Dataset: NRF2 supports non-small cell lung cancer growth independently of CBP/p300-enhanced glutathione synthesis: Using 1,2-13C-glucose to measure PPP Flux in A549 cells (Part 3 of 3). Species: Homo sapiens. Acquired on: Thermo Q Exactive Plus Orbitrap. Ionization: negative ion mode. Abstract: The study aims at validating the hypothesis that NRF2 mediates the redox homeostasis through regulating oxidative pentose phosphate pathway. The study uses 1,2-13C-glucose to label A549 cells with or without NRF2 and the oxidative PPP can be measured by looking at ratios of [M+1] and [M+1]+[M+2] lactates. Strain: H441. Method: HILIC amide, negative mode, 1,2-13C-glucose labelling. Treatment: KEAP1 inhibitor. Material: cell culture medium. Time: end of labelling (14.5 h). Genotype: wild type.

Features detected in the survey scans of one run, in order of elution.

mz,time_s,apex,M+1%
110.035,344,1.5e5,-
62.003,344,1.5e5,-
68.013,344,4.3e5,-
120.055,344,1.1e5,-
129.055,345,3.5e5,-
130.040,345,1.3e5,-
135.944,345,1.0e6,-
243.368,345,1.1e5,-
96.968,346,1.4e6,-
65.013,346,1.1e6,-
217.011,346,1.1e5,-
388.561,346,9.8e4,-
125.899,347,2.2e5,15
76.969,347,1.1e5,-
425.123,348,2.3e5,22
96.968,348,1.3e6,-
135.944,348,8.8e5,-
65.013,349,1.4e6,-
68.013,349,6.9e5,-
92.024,349,2.7e5,-
124.050,349,2.1e5,-
134.035,349,1.9e5,-
107.043,349,1.3e5,-
163.061,349,1.2e5,-
121.040,349,1.1e5,-
96.968,349,1.3e6,-
61.971,349,1.6e5,-
61.989,350,9.8e4,-
94.979,351,1.0e6,-
135.944,351,7.5e5,-
398.123,351,3.1e5,-
116.933,351,3.1e5,-
122.035,351,2.4e5,-
135.944,352,6.1e5,-
136.050,352,2.8e5,-
75.007,352,2.6e5,-
97.039,352,2.6e5,-
107.024,352,2.2e5,-
127.050,352,9.9e4,-
369.097,353,1.1e5,-
116.933,353,3.0e5,-
94.979,354,8.0e5,-
96.968,354,1.2e6,-
293.176,354,1.1e5,-
60.001,354,1.3e5,-
173.103,355,2.5e5,-
224.989,356,3.5e5,-
96.968,357,1.3e6,-
65.013,357,1.1e6,-
135.944,357,5.4e5,-
123.901,358,5.5e5,-
217.011,358,1.0e5,-
327.003,358,9.8e4,-
125.899,358,2.1e5,-
116.933,359,2.8e5,-
135.944,359,7.4e5,-
65.013,361,1.1e6,-
135.944,361,8.1e5,-
60.014,362,9.7e4,-
95.024,362,2.4e5,-
148.051,362,1.3e5,-
217.011,362,1.2e5,-
121.040,362,1.0e5,-
128.034,362,1.0e5,-
109.039,362,5.6e5,-
111.019,362,1.8e5,-
123.019,362,9.7e4,-
96.968,363,1.3e6,-
112.954,363,2.0e5,-
65.013,364,8.4e5,-
169.876,364,1.3e5,-
94.979,364,9.6e5,-
95.951,364,2.0e5,-
125.899,365,1.5e5,-
96.968,365,1.2e6,-
65.013,366,1.0e6,4
116.933,367,3.4e5,-
122.035,367,1.7e5,-
139.050,367,1.2e5,-
152.045,367,9.9e4,-
82.028,368,2.0e5,-
60.019,368,1.8e5,-
125.899,368,1.7e5,-
383.567,368,9.9e4,-
121.040,369,1.0e5,-
377.731,370,1.3e5,-
125.899,370,1.3e5,-
282.795,370,9.8e4,-
148.051,370,1.4e5,-
138.042,370,1.2e5,-
125.899,371,1.6e5,-
137.939,372,6.2e5,-
102.018,373,1.9e5,-
136.050,373,1.8e5,-
86.023,373,9.6e4,-
384.389,373,1.2e5,48
94.979,374,9.2e5,-
98.023,374,6.5e5,-
117.018,374,4.2e5,-
60.019,374,1.8e5,-
96.968,374,1.3e6,-
116.933,374,3.5e5,-
113.034,374,1.7e5,-
116.968,374,1.0e5,-
60.014,374,9.6e4,-
60.031,374,1.3e5,-
99.924,375,1.4e5,-
120.021,375,1.0e5,-
125.899,375,2.0e5,-
329.030,375,1.6e5,-
76.969,375,1.3e5,-
116.933,375,3.4e5,-
61.019,376,1.2e5,-
125.899,376,1.3e5,-
383.066,377,1.7e5,-
125.899,378,1.5e5,-
91.029,378,4.0e5,-
122.035,378,2.2e5,-
107.024,378,1.8e5,-
125.034,378,1.7e5,-
99.019,378,1.4e5,-
108.019,378,1.0e5,-
68.013,379,6.6e5,-
75.007,380,3.5e5,-
61.019,380,1.4e5,-
94.979,381,1.1e6,-
116.933,381,3.1e5,-
125.899,381,2.1e5,-
60.019,381,1.9e5,-
566.097,383,1.0e5,-
116.968,383,1.0e5,-
60.031,383,1.4e5,-
155.063,383,9.7e4,-
125.899,383,1.3e5,-
60.019,383,2.3e5,-
377.396,384,2.5e5,-
60.019,385,1.8e5,-
365.555,385,1.5e5,-
125.034,385,1.4e5,-
99.924,385,1.2e5,-
60.031,386,1.5e5,-
60.019,386,2.1e5,-
243.033,386,2.3e5,-
383.317,386,1.5e5,-
155.007,386,9.6e4,-
146.965,387,3.9e5,-
377.062,387,3.3e5,-
125.899,387,1.9e5,-
155.063,388,9.5e4,-
116.968,388,1.1e5,-
116.933,388,3.5e5,-
383.066,388,1.4e5,-
120.021,389,1.1e5,-
103.002,389,1.1e5,-
116.923,389,9.7e4,-
154.994,389,1.3e5,-
383.567,389,1.2e5,-
125.899,390,1.6e5,-
365.054,390,2.7e5,-
116.933,391,3.7e5,-
99.924,391,1.6e5,-
116.968,392,1.1e5,-
115.002,392,2.1e5,-
116.923,392,1.0e5,-
155.063,392,9.8e4,-
125.034,392,1.4e5,-
125.899,392,1.4e5,-
122.035,392,1.1e5,-
106.040,392,6.9e5,-
68.013,392,5.0e5,-
92.024,392,1.8e5,-
116.034,392,1.5e5,-
137.034,392,1.5e5,-
107.024,392,1.4e5,-
114.018,392,1.4e5,-
134.035,392,1.2e5,-
155.007,393,1.1e5,-
252.924,393,9.7e4,-
383.066,393,1.3e5,-
243.368,393,1.2e5,-
125.899,394,1.4e5,-
76.969,395,1.3e5,-
155.063,395,1.1e5,-
135.944,396,1.4e6,-
116.968,396,1.1e5,-
134.046,396,5.4e5,7
116.923,396,1.1e5,-
125.899,396,1.7e5,-
155.007,396,1.1e5,-
137.939,397,7.3e5,-
116.933,397,3.4e5,-
125.899,397,1.9e5,-
377.731,397,1.3e5,-
76.968,397,1.2e5,-
134.046,398,5.6e5,-
142.016,398,1.4e5,-
282.545,398,1.3e5,-
388.562,398,9.8e4,-
94.979,399,1.3e6,-
116.933,399,3.7e5,-
